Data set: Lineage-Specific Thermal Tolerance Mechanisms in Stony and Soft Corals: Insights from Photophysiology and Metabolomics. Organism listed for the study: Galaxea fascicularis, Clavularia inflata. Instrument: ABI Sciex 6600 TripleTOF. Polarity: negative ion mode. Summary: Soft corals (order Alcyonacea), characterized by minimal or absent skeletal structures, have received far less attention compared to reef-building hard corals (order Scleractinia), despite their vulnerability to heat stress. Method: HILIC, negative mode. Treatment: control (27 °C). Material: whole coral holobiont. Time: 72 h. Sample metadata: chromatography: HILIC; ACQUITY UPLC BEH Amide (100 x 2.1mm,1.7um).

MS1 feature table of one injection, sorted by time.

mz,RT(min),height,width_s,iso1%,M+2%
620.376,3.09,2.0e3,6,-,-
552.362,3.10,2.0e4,3,31,-
226.995,3.10,1.5e4,7,-,-
255.232,3.10,1.0e4,79,17,-
173.010,3.10,9.7e3,42,-,-
687.499,3.10,9.6e3,5,-,-
506.322,3.10,8.4e3,4,-,-
652.363,3.10,7.8e3,3,33,-
134.047,3.10,5.8e3,6,-,-
507.348,3.10,5.3e3,2,-,-
371.013,3.10,5.3e3,3,-,-
457.262,3.10,5.0e3,8,-,-
355.035,3.10,4.8e3,3,-,-
191.019,3.10,4.7e3,16,-,-
738.380,3.10,3.8e3,3,-,-
142.050,3.10,2.8e3,3,-,-
148.042,3.10,2.8e3,3,-,-
123.901,3.10,2.5e3,4,-,-
233.066,3.10,2.5e3,3,-,-
233.154,3.10,2.4e3,95,-,-
197.020,3.10,2.2e3,8,-,-
257.043,3.10,2.0e3,4,-,-
134.865,3.10,1.9e3,4,-,-
132.867,3.10,1.9e3,4,-,-
125.899,3.10,1.7e3,6,-,-
208.985,3.10,1.6e3,5,-,-
528.304,3.11,2.1e4,4,32,-
653.497,3.11,9.7e3,5,39,-
288.052,3.11,3.9e3,3,-,-
157.122,3.11,3.6e3,119,-,-
216.035,3.11,3.5e3,15,-,-
186.076,3.11,2.4e3,13,-,-
603.343,3.11,2.3e3,4,-,-
503.282,3.11,2.1e3,4,-,-
229.154,3.12,9.1e3,4,11,-
639.480,3.12,8.6e3,4,42,-
1136.824,3.12,7.0e3,3,71,33
576.326,3.12,6.5e3,4,29,-
1039.678,3.12,6.0e3,4,60,-
783.506,3.12,4.5e3,4,37,-
1151.883,3.12,4.4e3,3,-,-
685.487,3.12,3.4e3,3,-,-
1168.818,3.12,2.6e3,3,-,-
686.364,3.12,2.5e3,5,-,-
435.248,3.12,2.5e3,3,-,-
256.233,3.12,2.0e3,8,-,-
1026.631,3.12,1.9e3,4,96,-
794.328,3.12,1.8e3,3,-,-
408.248,3.12,1.6e3,3,-,-
571.385,3.13,2.9e4,4,-,-
710.404,3.13,2.6e4,4,46,24
1077.773,3.13,2.2e4,3,63,-
712.331,3.13,1.8e4,4,34,11
636.345,3.13,1.8e4,4,-,-
143.071,3.13,1.4e4,5,9,-
409.233,3.13,1.3e4,4,21,-
726.382,3.13,1.3e4,4,-,-
524.273,3.13,1.1e4,4,31,-
650.395,3.13,1.0e4,3,41,-
423.284,3.13,8.5e3,4,-,-
1061.705,3.13,7.5e3,3,-,-
552.579,3.13,7.3e3,4,39,-
671.473,3.13,5.9e3,4,30,-
638.399,3.13,5.1e3,3,-,-
551.378,3.13,4.1e3,4,-,-
918.612,3.13,3.3e3,7,43,-
566.586,3.13,3.3e3,4,54,-
652.450,3.13,2.8e3,4,-,-
652.316,3.13,2.0e3,4,-,-
666.368,3.13,1.9e3,3,-,-
500.274,3.14,2.7e4,3,28,7
755.423,3.14,2.3e4,3,37,-
138.055,3.14,1.9e4,4,7,-
989.688,3.14,1.4e4,4,40,14
162.022,3.14,9.2e3,4,-,-
320.115,3.14,7.6e3,3,-,-
537.327,3.14,6.2e3,4,-,-
200.055,3.14,5.6e3,4,-,-
987.669,3.14,5.1e3,3,30,-
120.045,3.14,5.0e3,4,-,-
515.073,3.14,4.7e3,2,-,-
708.390,3.14,4.1e3,3,-,-
504.303,3.14,4.1e3,4,-,-
304.001,3.14,3.5e3,3,-,-
753.407,3.14,3.2e3,3,-,-
282.019,3.14,3.1e3,3,-,-
471.279,3.14,2.9e3,4,-,-
1038.689,3.14,2.9e3,3,-,-
404.031,3.14,2.5e3,4,-,-
420.057,3.14,2.4e3,4,-,-
128.035,3.14,2.3e3,3,-,-
150.055,3.14,2.2e3,4,-,-
463.135,3.14,2.0e3,4,-,-
405.275,3.14,1.9e3,4,-,-
435.104,3.14,1.9e3,4,-,-
474.341,3.14,1.6e3,3,-,-
122.061,3.14,1.6e3,3,-,-
552.330,3.15,2.6e4,3,-,-
492.342,3.15,2.4e4,4,28,-
1186.552,3.15,2.0e4,4,67,31
271.226,3.15,1.3e4,4,-,-
493.091,3.15,1.2e4,3,-,-
142.032,3.15,1.1e4,4,-,-
562.302,3.15,9.2e3,4,33,-
993.474,3.15,8.3e3,4,51,38
574.314,3.15,7.8e3,8,24,-
331.019,3.15,7.7e3,4,-,-
328.036,3.15,7.1e3,5,-,-
283.262,3.15,5.5e3,43,-,-
388.053,3.15,5.3e3,4,-,-
1048.729,3.15,4.1e3,3,-,-
250.143,3.15,3.7e3,101,-,-
438.068,3.15,3.6e3,6,-,-
478.781,3.15,2.2e3,5,-,-
140.034,3.15,1.7e3,3,-,-
921.494,3.16,1.8e4,6,55,18
706.431,3.16,1.3e4,5,33,-
243.133,3.16,6.4e3,3,-,-
638.301,3.16,6.0e3,3,-,-
143.034,3.16,3.9e3,37,-,-
695.301,3.16,3.7e3,5,-,-
973.684,3.16,3.2e3,4,-,-
1081.518,3.16,2.9e3,6,-,-
358.195,3.16,2.6e3,3,-,-
564.358,3.16,2.6e3,3,58,-
498.257,3.16,2.3e3,4,-,-
565.287,3.16,2.1e3,3,-,-
1021.499,3.16,2.1e3,6,62,-
809.375,3.16,2.0e3,5,-,-
437.082,3.16,2.0e3,3,-,-
524.248,3.17,5.4e3,3,-,-
1025.697,3.17,3.3e3,5,-,-
562.342,3.17,3.1e3,4,-,-
598.314,3.17,2.1e3,3,-,-
395.253,3.18,3.0e4,4,21,-
527.343,3.18,2.7e4,3,24,-
538.644,3.18,1.8e4,4,33,-
1055.729,3.18,1.7e4,6,62,50
945.660,3.18,1.6e4,4,55,-
631.304,3.18,1.2e4,5,48,-
876.602,3.18,8.6e3,3,-,-
1163.720,3.18,8.5e3,3,-,-
997.666,3.18,8.1e3,3,-,-
959.640,3.18,8.0e3,3,45,-
377.243,3.18,7.4e3,4,-,-
780.341,3.18,6.6e3,5,50,-
881.461,3.18,6.3e3,6,52,-
1019.753,3.18,5.8e3,3,63,-
638.334,3.18,5.7e3,4,27,-
1179.699,3.18,5.6e3,4,-,-
421.269,3.18,5.4e3,4,-,-
443.285,3.18,4.8e3,10,-,-
344.217,3.18,3.8e3,6,-,-
878.353,3.18,3.6e3,4,36,-
985.503,3.18,1.7e3,6,69,-
674.304,3.18,1.7e3,8,-,-
523.346,3.19,1.6e4,4,30,-
221.065,3.19,1.1e4,40,-,-
292.048,3.19,6.5e3,4,-,-
764.368,3.19,6.4e3,3,56,45
464.845,3.19,5.2e3,4,24,-
541.018,3.19,5.1e3,3,-,-
658.331,3.19,4.4e3,4,38,-
646.388,3.19,3.0e3,3,-,-
624.419,3.19,2.8e3,6,-,-
981.511,3.19,2.1e3,7,75,-
187.023,3.19,2.0e3,8,-,-
496.299,3.19,1.8e3,4,-,-
175.024,3.19,1.6e3,8,-,-
1089.685,3.20,2.1e3,4,72,-
538.346,3.21,2.9e4,4,25,-
148.007,3.21,2.6e4,4,6,-
608.335,3.21,2.0e4,4,42,39
548.320,3.21,1.9e4,4,37,18
624.316,3.21,1.8e4,5,30,-
161.045,3.21,1.4e4,40,-,-
469.097,3.21,1.2e4,6,17,-
919.643,3.21,1.1e4,4,57,-
933.657,3.21,1.1e4,3,45,-
694.300,3.21,9.6e3,8,-,-
159.092,3.21,8.5e3,3,-,-
463.252,3.21,7.1e3,3,-,-
1088.518,3.21,5.5e3,3,-,-
422.189,3.21,5.3e3,4,20,-
706.310,3.21,4.5e3,4,-,-
429.268,3.21,4.4e3,4,-,-
1082.745,3.21,4.3e3,5,60,-
514.320,3.21,4.2e3,4,-,-
551.304,3.21,3.9e3,4,-,-
424.150,3.21,3.9e3,3,-,-
564.292,3.21,3.8e3,5,-,-
1005.508,3.21,3.5e3,7,-,-
210.042,3.21,3.4e3,3,-,-
468.102,3.21,3.4e3,6,-,-
364.184,3.21,3.0e3,5,-,-
451.086,3.21,3.0e3,8,-,-
390.165,3.21,3.0e3,4,-,-
484.309,3.21,2.5e3,5,-,-
143.070,3.22,1.2e4,4,8,-
606.320,3.22,8.2e3,3,36,-
622.298,3.22,6.6e3,3,32,-
300.037,3.22,5.7e3,3,-,-
461.239,3.22,5.5e3,5,-,-
905.627,3.22,5.4e3,3,-,-
413.237,3.22,5.3e3,3,16,-
406.162,3.22,5.0e3,3,-,-
408.164,3.22,3.8e3,3,-,-
955.498,3.22,3.8e3,8,46,-
690.328,3.22,3.7e3,3,51,46
991.477,3.22,3.3e3,5,47,-
564.295,3.22,3.3e3,7,-,-
159.029,3.22,2.7e3,13,-,-
225.061,3.22,2.6e3,3,-,-
171.138,3.22,2.1e3,102,-,-
704.290,3.22,1.6e3,3,-,-
452.308,3.24,2.9e4,3,-,-
546.305,3.24,6.3e3,4,40,-
450.259,3.24,5.0e3,4,-,-
1018.495,3.24,3.2e3,4,59,-
690.434,3.24,2.9e3,3,30,-
971.494,3.24,1.9e3,6,-,-
113.024,3.24,1.7e3,37,-,-
671.506,3.25,6.2e3,5,35,-
174.042,3.25,1.8e3,15,-,-
512.331,3.26,1.5e4,4,25,-
652.365,3.26,9.0e3,5,35,-
662.299,3.26,3.9e3,4,-,-
243.035,3.26,3.5e3,13,-,-
239.074,3.26,3.3e3,43,-,-
460.277,3.26,2.9e3,4,-,-
468.266,3.26,2.8e3,4,-,-
664.298,3.26,1.7e3,4,-,-
520.290,3.27,2.0e4,4,34,17
580.305,3.27,1.8e4,4,43,25
596.283,3.27,1.7e4,4,29,15
877.600,3.27,8.1e3,3,43,-
678.276,3.27,5.3e3,3,35,-
536.263,3.27,3.9e3,4,-,-
436.905,3.27,3.5e3,4,25,-
433.241,3.27,3.3e3,6,-,-
308.148,3.27,2.4e3,3,-,-
254.014,3.27,2.4e3,26,-,-
712.398,3.27,2.3e3,4,-,-
602.286,3.27,2.1e3,3,-,-
348.867,3.27,1.9e3,10,-,-
496.245,3.27,1.6e3,3,-,-
318.993,3.28,3.4e3,12,-,-
346.869,3.28,2.5e3,10,-,-
226.082,3.29,4.4e3,6,-,-
283.027,3.29,4.0e3,49,-,-
140.016,3.29,2.3e3,3,-,-
243.195,3.30,7.6e3,4,11,-
311.035,3.30,7.3e3,4,-,-
244.028,3.30,6.2e3,3,15,-
200.038,3.30,4.8e3,3,-,-
230.022,3.30,2.3e3,5,-,-
371.031,3.30,2.0e3,8,-,-
514.289,3.30,1.7e3,3,-,-
147.029,3.31,1.2e4,10,6,-
785.391,3.32,7.8e3,4,36,14
241.179,3.33,6.1e3,6,13,-
725.371,3.33,4.8e3,8,58,-
229.019,3.33,4.7e3,8,-,-
219.174,3.33,3.4e3,77,-,-
305.017,3.33,2.8e3,8,-,-
387.007,3.33,2.2e3,9,-,-
523.147,3.34,4.4e3,9,29,-
327.090,3.34,3.2e3,10,-,-
610.331,3.34,2.7e3,3,-,-
176.971,3.34,2.1e3,37,-,-
239.164,3.35,1.6e3,3,-,-
432.293,3.36,6.3e3,4,27,-
417.294,3.36,4.4e3,5,20,-
328.284,3.36,4.3e3,3,-,-
261.026,3.36,3.5e3,4,-,-
574.304,3.36,2.2e3,4,50,-
372.274,3.37,3.9e3,4,23,-
180.032,3.37,2.6e3,6,-,-
78.035,3.39,9.8e3,3,-,-
302.086,3.39,9.6e3,3,13,-
264.035,3.39,9.1e3,3,24,15
280.013,3.39,6.1e3,3,-,-
737.388,3.39,5.5e3,3,-,-
677.367,3.39,3.8e3,5,48,-
237.993,3.39,3.5e3,22,-,-
453.262,3.39,3.4e3,4,23,-
101.024,3.39,2.8e3,31,-,-
422.022,3.39,2.0e3,3,-,-
406.045,3.39,1.7e3,3,-,-
354.030,3.40,8.4e3,4,16,14
204.027,3.40,4.7e3,22,-,-
677.325,3.40,3.4e3,4,51,-
325.106,3.40,3.2e3,3,-,-
745.361,3.40,2.0e3,7,42,-
912.599,3.42,3.2e4,4,50,14
653.371,3.42,9.1e3,5,37,7
713.390,3.42,8.4e3,5,44,-
399.259,3.42,5.5e3,4,20,-
248.015,3.42,3.2e3,10,-,-
168.033,3.42,2.9e3,3,-,-
796.369,3.42,2.0e3,3,-,-
972.620,3.43,6.0e3,4,52,-
108.020,3.43,5.2e3,6,-,-
231.019,3.43,1.8e3,6,-,-
309.013,3.43,1.8e3,6,-,-
736.340,3.44,1.9e4,5,43,15
709.317,3.44,1.4e4,5,36,34
672.406,3.44,1.2e4,4,25,-
755.331,3.44,7.0e3,4,49,30
815.359,3.44,3.2e3,4,38,24
831.326,3.44,2.5e3,4,26,24
238.989,3.44,2.3e3,23,-,-
719.347,3.44,2.1e3,4,56,-
759.375,3.45,2.0e4,4,45,16
699.356,3.45,1.6e4,4,39,11
711.373,3.45,1.4e4,3,28,-
651.354,3.45,8.3e3,4,47,-
762.350,3.45,3.7e3,4,34,-
512.330,3.45,2.3e3,4,-,-
229.082,3.45,2.0e3,3,-,-
331.143,3.45,1.9e3,6,-,-
771.309,3.45,1.8e3,3,-,-
707.297,3.45,1.8e3,3,-,-
267.071,3.45,1.6e3,8,-,-
243.043,3.46,2.8e4,3,11,5
343.035,3.46,2.1e4,52,-,-
216.034,3.46,6.2e3,4,-,-
737.387,3.48,3.0e3,3,-,-
649.338,3.48,2.4e3,8,37,-
671.324,3.49,1.9e4,8,33,-
731.345,3.49,1.8e4,8,43,-
685.356,3.49,3.8e3,4,42,-
318.995,3.49,3.7e3,25,-,-
625.338,3.49,3.3e3,4,26,-
584.390,3.49,1.7e3,4,-,-
304.049,3.49,1.7e3,3,-,-
441.013,3.49,1.7e3,32,-,-
714.399,3.49,1.7e3,3,-,-
707.342,3.50,1.0e4,5,31,-
647.324,3.50,6.3e3,4,31,-
514.321,3.50,4.1e3,4,27,-
191.055,3.50,3.3e3,3,-,-
299.003,3.51,2.7e3,49,-,-
266.149,3.51,2.0e3,30,-,-
215.164,3.51,1.6e3,3,-,-
484.303,3.52,2.7e3,4,-,-
378.998,3.52,2.2e3,33,-,-
485.258,3.53,2.8e4,4,24,3
61.989,3.54,3.2e4,67,-,-
374.990,3.54,1.4e4,48,14,-
394.159,3.54,1.4e4,4,21,-
317.002,3.54,8.8e3,49,-,-
196.028,3.54,8.1e3,3,-,-
303.023,3.54,5.1e3,25,-,-
501.022,3.54,3.1e3,35,-,-
301.025,3.55,1.2e4,49,-,-
345.033,3.55,7.7e3,49,31,-
242.050,3.55,6.1e3,33,-,-
157.035,3.55,5.0e3,49,-,-
236.991,3.56,1.1e4,49,-,-
280.048,3.56,1.0e4,3,-,-
344.036,3.56,8.8e3,49,-,-
556.358,3.56,1.7e3,4,-,-
156.982,3.57,1.6e3,24,-,-
301.090,3.58,5.6e3,8,20,-
790.517,3.58,5.1e3,3,47,-
302.026,3.58,4.6e3,50,-,-
516.999,3.58,2.6e3,33,-,-
261.027,3.60,2.8e4,4,8,5
182.048,3.60,1.3e4,4,7,6
858.497,3.62,2.7e3,3,59,-
281.070,3.63,3.0e3,4,-,-
973.499,3.63,1.9e3,5,-,-
344.999,3.63,1.8e3,5,29,-
329.018,3.63,1.8e3,7,-,-
187.009,3.64,4.6e3,4,18,-
305.086,3.64,1.6e3,5,-,-
129.019,3.65,1.2e4,3,4,-
174.016,3.65,4.9e3,3,16,-
293.012,3.65,2.6e3,3,-,-
136.076,3.66,5.6e3,4,10,-
150.042,3.66,2.7e3,5,-,-
337.903,3.66,2.4e3,8,-,-
312.073,3.66,2.1e3,3,-,-
99.008,3.66,1.9e3,4,-,-
160.014,3.67,2.2e3,8,-,-
459.012,3.67,2.0e3,33,-,-
565.319,3.68,2.6e3,4,31,-
179.081,3.68,1.9e3,5,-,-
654.284,3.68,1.9e3,10,47,16
557.325,3.70,8.1e3,5,32,5
1179.622,3.71,2.9e3,7,62,30
274.993,3.71,2.7e3,23,-,-
1119.609,3.71,2.0e3,5,62,-
729.304,3.71,1.8e3,3,-,-
1119.602,3.72,2.3e3,5,54,-
318.004,3.72,2.0e3,34,-,-
280.047,3.74,9.0e3,4,-,-
261.123,3.74,2.5e3,4,-,-
649.786,3.74,1.8e3,3,-,-
